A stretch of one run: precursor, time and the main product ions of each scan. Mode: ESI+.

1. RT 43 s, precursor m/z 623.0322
623.0320	100
558.0159	30
541.0075	10
540.0042	96
477.9854	37
475.9897	20
457.9788	6
455.9828	18
415.9663	14
413.9710	13
393.9634	21
353.9466	5
351.9523	7
333.9398	4
331.9441	11
291.9264	4
289.9305	6
269.9236	4

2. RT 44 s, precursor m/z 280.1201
280.1198	100
253.1301	4
252.1230	25
238.1065	2
237.0989	15
234.1127	4
224.1261	4
223.1175	2
223.0847	5
211.0800	9
210.0739	15
209.0650	4
207.0859	2
195.0896	2
182.0774	2
172.0551	3
143.0578	2
93.0385	2

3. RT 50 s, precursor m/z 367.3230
367.3213	38
365.1867	9
351.3189	6
350.3161	7
349.3136	56
322.2268	14
290.1997	10
284.2824	13
184.1702	15
184.1501	13
183.1660	100
173.1171	7
166.1357	19
164.0862	14
164.0490	9
121.0739	7
114.0634	19
107.0564	15

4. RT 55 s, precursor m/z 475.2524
475.2523	100
473.3415	1
437.2359	1
435.2249	1
344.1906	2
343.1898	8
342.1772	3
341.1738	13
339.1586	1
327.1585	2
326.1462	1
325.1420	2
321.2092	1
191.0334	1
168.0818	1
136.0506	1

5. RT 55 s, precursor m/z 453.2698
321.2063	11
320.1927	2
319.1917	12
287.1643	2
185.1079	15
169.0840	11
168.0801	100
153.0789	5
137.0543	2
136.0508	23
135.0556	20
107.0576	7
105.0414	5
95.0192	11
91.0239	12
79.0214	19

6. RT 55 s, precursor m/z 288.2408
270.2668	16
270.2309	25
256.9260	7
239.2379	6
238.2350	21
228.1829	10
227.1842	78
227.1205	6
226.2003	6
212.2196	26
145.0779	8
119.0568	10
107.0598	9
106.0578	100
95.0550	15
88.0445	59
70.0311	6

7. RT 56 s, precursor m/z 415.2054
413.2787	7
310.1628	3
229.0579	3
136.0589	4
135.0550	16
120.0625	8
119.0584	100
117.0450	5
115.0276	2
108.0615	3
107.0572	8
91.0236	5

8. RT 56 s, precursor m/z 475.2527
475.2526	100
435.2193	1
344.1911	1
343.1893	6
342.1765	3
341.1729	14
340.1685	1
327.1573	1
325.1438	2
148.0143	1

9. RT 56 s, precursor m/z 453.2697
321.2054	6
320.1938	3
319.1918	9
185.1079	12
169.0837	10
168.0802	100
153.0791	2
137.0561	2
136.0506	19
135.0561	14
107.0565	7
105.0416	3
95.0191	10
91.0240	10
79.0217	20

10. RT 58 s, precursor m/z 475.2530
475.2528	100
473.3416	1
435.2160	1
344.1935	1
343.1903	6
342.1770	4
341.1750	15
340.1693	1
339.1622	1
327.1584	1
326.1486	1
325.1442	2
231.0619	1
191.0353	1
168.0809	1

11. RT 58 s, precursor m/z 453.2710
321.2078	8
320.1933	3
319.1901	13
185.1079	11
169.0819	10
168.0805	100
153.0786	3
137.0535	2
136.0511	16
135.0555	13
107.0566	6
105.0413	5
95.0194	8
91.0242	8
80.0257	2
79.0224	15

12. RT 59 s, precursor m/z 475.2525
475.2527	100
473.3396	1
435.2190	2
344.1909	2
343.1911	5
342.1767	5
341.1729	14
340.1646	1
339.1568	1
327.1638	1
326.1430	1
325.1421	4
268.0801	1
191.0335	1
169.0811	1
168.0828	1
135.0521	1

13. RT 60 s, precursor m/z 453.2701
453.2764	3
321.2057	7
320.1984	3
319.1931	12
185.1077	12
169.0830	10
168.0809	100
153.0778	4
136.0507	30
135.0559	16
107.0579	5
105.0418	6
95.0186	8
91.0235	10
79.0217	19

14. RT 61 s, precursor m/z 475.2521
475.2529	100
437.2328	2
344.1958	2
343.1866	8
342.1791	6
341.1749	18
329.1866	2
325.1430	3
168.0782	3
109.0737	2

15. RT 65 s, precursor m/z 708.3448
705.9771	3
580.3068	3
404.2221	5
403.2163	13
389.1980	4
292.1354	3
291.1326	23
290.1262	86
262.1289	7
165.0883	8
164.0851	100
99.0138	20

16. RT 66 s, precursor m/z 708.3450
580.3032	2
404.2175	4
403.2155	19
292.1268	3
291.1281	16
290.1264	78
263.1319	5
262.1294	8
165.0890	11
164.0854	100
99.0142	21

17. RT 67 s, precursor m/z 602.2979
602.2973	100
558.0229	6
531.2355	4
530.2424	10
331.1267	7
321.1986	4

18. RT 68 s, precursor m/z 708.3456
622.0343	3
404.2235	4
403.2156	20
389.2035	3
315.1172	4
291.1290	18
290.1260	78
263.1348	3
262.1299	15
166.0898	3
165.0900	13
164.0851	100
99.0147	26

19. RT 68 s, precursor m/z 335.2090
335.2100	100
157.0782	6
155.0628	7
147.0930	5
147.0590	6
133.0763	6
121.0766	7

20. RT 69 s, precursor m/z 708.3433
622.0294	8
404.2169	8
403.2174	16
376.2419	3
291.1292	15
290.1263	78
263.1324	3
262.1314	16
165.0891	15
164.0844	100
99.0150	13

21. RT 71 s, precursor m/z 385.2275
385.2269	100
326.2022	8
325.2034	71
311.1769	5
309.1631	4
201.1459	5
173.1103	4
171.0954	10
159.0954	5
149.0754	9
147.0924	7
145.0772	7
133.0795	7
121.0744	7
119.0593	5
107.0565	8
105.0390	8
93.0394	6

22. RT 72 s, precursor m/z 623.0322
623.0317	100
558.0155	28
541.0056	10
540.0043	88
478.9831	4
477.9857	34
475.9901	19
457.9795	5
455.9824	18
415.9667	12
413.9709	12
393.9637	19
373.9571	4
351.9516	8
331.9440	11
289.9314	6
287.9356	4
269.9243	4

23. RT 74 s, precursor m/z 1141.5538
1141.5553	100
1116.5760	2
1115.5676	8
1114.5602	18
1113.5621	32
1044.5023	6
1016.5029	4
947.4463	3
890.4293	4
794.3723	4
793.3716	8
766.3855	3
765.3751	9
668.3211	3
349.1761	6
321.1824	3
295.1642	3
252.1199	3

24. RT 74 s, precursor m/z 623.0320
623.0316	100
558.0153	27
541.0071	9
540.0037	83
477.9860	31
475.9902	19
457.9787	6
455.9822	16
415.9675	10
413.9709	11
393.9630	19
353.9468	4
351.9524	7
331.9445	10
291.9262	4
290.9166	4
289.9317	5
287.9347	4

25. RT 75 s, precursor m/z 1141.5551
1141.5543	100
1115.5625	9
1114.5657	21
1113.5590	35
1045.5106	4
1044.5020	6
1016.5049	4
890.4285	4
794.3716	5
793.3702	11
766.3816	3
765.3763	9
696.3176	3
668.3199	3
663.3268	3
418.2387	3
349.1777	7
295.1653	4

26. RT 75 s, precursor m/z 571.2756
514.2452	8
497.2156	13
446.2335	13
419.2412	13
418.2384	39
395.1642	8
383.6813	9
383.1817	8
350.1813	12
349.1783	68
334.6530	7
322.1855	19
321.1816	100
317.1174	16
252.1198	11
224.1223	10
172.0920	20
70.0314	15

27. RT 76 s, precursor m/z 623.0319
623.0312	100
558.0150	29
541.0067	10
540.0037	90
478.9851	4
477.9855	34
475.9893	18
457.9795	5
455.9828	19
415.9666	11
413.9702	13
393.9645	19
373.9557	4
353.9479	4
351.9503	8
331.9441	11
289.9305	5
269.9236	5

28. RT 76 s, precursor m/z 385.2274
385.2267	100
326.2050	9
325.2038	66
285.2086	4
201.1466	5
189.1446	4
177.1070	8
163.0893	5
161.1098	4
159.0945	4
149.1089	3
147.0939	7
145.0778	8
135.0894	4
133.0753	9
123.0903	4
121.0757	4
105.0423	3

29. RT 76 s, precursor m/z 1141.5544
1141.5553	100
1115.5663	9
1114.5647	20
1113.5587	32
1045.5117	3
1044.5023	5
1016.5088	3
890.4272	3
794.3746	4
793.3692	9
766.3799	4
765.3767	10
696.3173	3
668.3218	3
349.1776	4
321.1798	3
295.1629	3
252.1212	3

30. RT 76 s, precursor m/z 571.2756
514.2446	15
497.2138	18
446.2327	14
419.2450	10
418.2385	34
395.1652	7
383.1822	16
350.1805	12
349.1773	66
334.6518	10
322.1847	18
321.1814	100
317.1164	15
252.1198	13
224.1208	9
215.0634	7
172.0903	28
70.0311	11

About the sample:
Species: Moorena bouillonii
MS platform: impact HD
Sample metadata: setting: Papua New Guinea; extract: dichloromethane-methanol (2:1); shrimp association: shrimp; material: cyanobacterial biomass; latitude and longitude as deposited: 10.55 S, 151.04 E
Study: Moorena bouillonii extracts
Tags: Cyanobacterium, Moorena bouillonii
